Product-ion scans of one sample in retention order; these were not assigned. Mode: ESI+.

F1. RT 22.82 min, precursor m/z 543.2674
[209.2281 11]  [210.2320 13]  [283.2515 25]  [284.2921 10]  [367.2759 40]  [368.1847 36]  [413.2611 8]  [455.2834 9]  [467.4363 13]  [483.2082 32]
[485.3586 41]  [487.4256 7]  [496.3847 9]  [499.4638 14]  [508.3345 17]  [511.3501 11]  [512.9060 10]  [513.8467 7]  [525.2610 82]  [526.2042 100]
[526.9908 14]  [534.7596 13]

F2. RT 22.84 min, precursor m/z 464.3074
[95.0844 2]  [98.9831 1]  [109.0997 1]  [142.0243 2]  [155.0083 4]  [173.0186 2]  [198.0495 1]  [292.2957 100]  [310.3060 50]  [390.2716 15]
[446.2966 25]  [464.3065 27]

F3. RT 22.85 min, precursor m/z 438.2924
[155.0083 3]  [266.2805 100]  [284.2909 42]  [364.2564 12]  [420.2819 18]  [438.2917 18]

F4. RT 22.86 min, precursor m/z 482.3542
[104.1057 100]  [124.9981 4]  [184.0706 18]  [421.2027 2]  [482.3531 41]

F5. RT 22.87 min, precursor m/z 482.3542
[104.0532 100]  [167.9821 1]  [181.0241 1]  [184.0124 3]  [283.2758 3]  [299.2657 2]  [310.1135 1]  [341.3416 13]  [395.4289 2]  [397.1746 1]
[405.3514 2]  [421.1887 25]  [422.2879 3]  [423.2611 5]  [436.4852 1]  [437.3273 1]  [439.4784 3]  [447.1982 1]  [463.3687 1]  [464.4066 31]
[465.3706 33]  [473.7528 8]

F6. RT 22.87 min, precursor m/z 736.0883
[99.0429 19]  [99.0791 12]  [104.1053 3]  [109.0634 32]  [127.0736 100]  [135.0778 5]  [155.0679 15]  [173.0786 8]  [179.0354 2]  [184.0705 88]
[185.0739 11]  [186.0750 3]  [191.1399 8]  [192.1442 5]  [303.7601 2]  [313.9514 2]  [341.3003 4]  [371.8369 2]  [461.3134 2]  [617.0302 10]
[651.2096 3]  [673.0545 94]

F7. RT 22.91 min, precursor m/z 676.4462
[183.9923 100]  [491.1790 1]  [508.3519 3]  [522.5088 1]  [531.5273 1]  [534.8961 1]  [563.3123 2]  [564.2817 4]  [591.1299 2]  [601.4016 2]
[602.4185 1]  [615.3828 2]  [616.2911 2]  [618.5267 1]  [619.4601 10]  [620.3400 42]  [632.5200 1]  [644.2929 2]  [645.7748 1]  [658.4095 4]
[659.4995 2]  [667.5881 1]

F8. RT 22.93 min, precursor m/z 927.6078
[446.3695 14]  [464.3755 100]  [646.3125 18]  [651.2791 12]  [751.4550 11]  [753.2819 12]  [819.2720 11]  [841.5365 15]  [842.6095 29]  [845.4144 12]
[855.1823 11]  [864.3953 22]  [866.5891 32]  [867.7812 34]  [882.8663 27]  [883.9198 14]  [884.9485 13]  [897.6041 16]  [908.6357 10]  [909.7327 57]
[910.6022 14]  [918.3425 18]

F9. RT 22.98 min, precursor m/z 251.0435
[98.9853 3]  [116.9918 12]  [117.9763 3]  [129.0377 3]  [144.9807 3]  [149.0565 3]  [151.1103 4]  [167.0703 9]  [169.1099 4]  [174.9078 63]
[177.1931 11]  [187.1724 8]  [193.0745 3]  [195.1036 8]  [205.0155 8]  [207.1395 7]  [209.1750 7]  [215.1817 21]  [223.2177 6]  [233.2015 100]
[234.1527 7]  [235.9728 3]

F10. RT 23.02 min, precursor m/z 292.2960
[109.0626 9]  [131.0624 10]  [152.0844 22]  [155.0446 9]  [163.1198 13]  [166.0602 22]  [185.0232 7]  [206.9821 8]  [216.2711 27]  [218.0893 24]
[220.2071 14]  [228.2193 34]  [229.2203 11]  [231.9528 10]  [235.2689 10]  [250.9310 12]  [256.1929 28]  [260.2950 19]  [264.1736 25]  [274.3154 100]
[275.3062 34]  [276.0837 14]

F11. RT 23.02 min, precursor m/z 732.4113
[121.0995 3]  [123.0790 1]  [124.9981 3]  [135.0786 27]  [136.0864 1]  [139.1098 1]  [149.0940 17]  [153.1253 1]  [163.1093 2]  [163.1459 10]
[165.0886 9]  [167.0679 2]  [181.1198 7]  [184.0706 66]  [191.1401 100]  [205.1195 1]  [223.1294 11]  [447.2191 2]  [489.3466 3]

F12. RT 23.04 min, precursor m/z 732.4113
[184.0536 10]  [191.1292 5]  [223.0783 4]  [329.1618 1]  [447.3232 2]  [498.2647 2]  [540.3317 3]  [542.3307 5]  [547.3469 3]  [564.4060 2]
[583.2352 2]  [591.7112 1]  [620.3406 7]  [621.1603 1]  [672.2908 6]  [673.4409 12]  [674.3929 3]  [676.3678 100]  [677.8195 2]  [697.4998 3]
[714.3146 13]  [715.5729 5]

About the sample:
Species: Homo sapiens
Mass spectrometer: LTQ Orbitrap Velos
Treatment: mock infection
Method: lipidomics LC-MS/MS, positive mode, C18 column, LTQ Orbitrap Velos
Strain: Calu-3
Extract: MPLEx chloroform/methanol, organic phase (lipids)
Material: cultured lung cells, lipid extract
Time: 0 h
Project: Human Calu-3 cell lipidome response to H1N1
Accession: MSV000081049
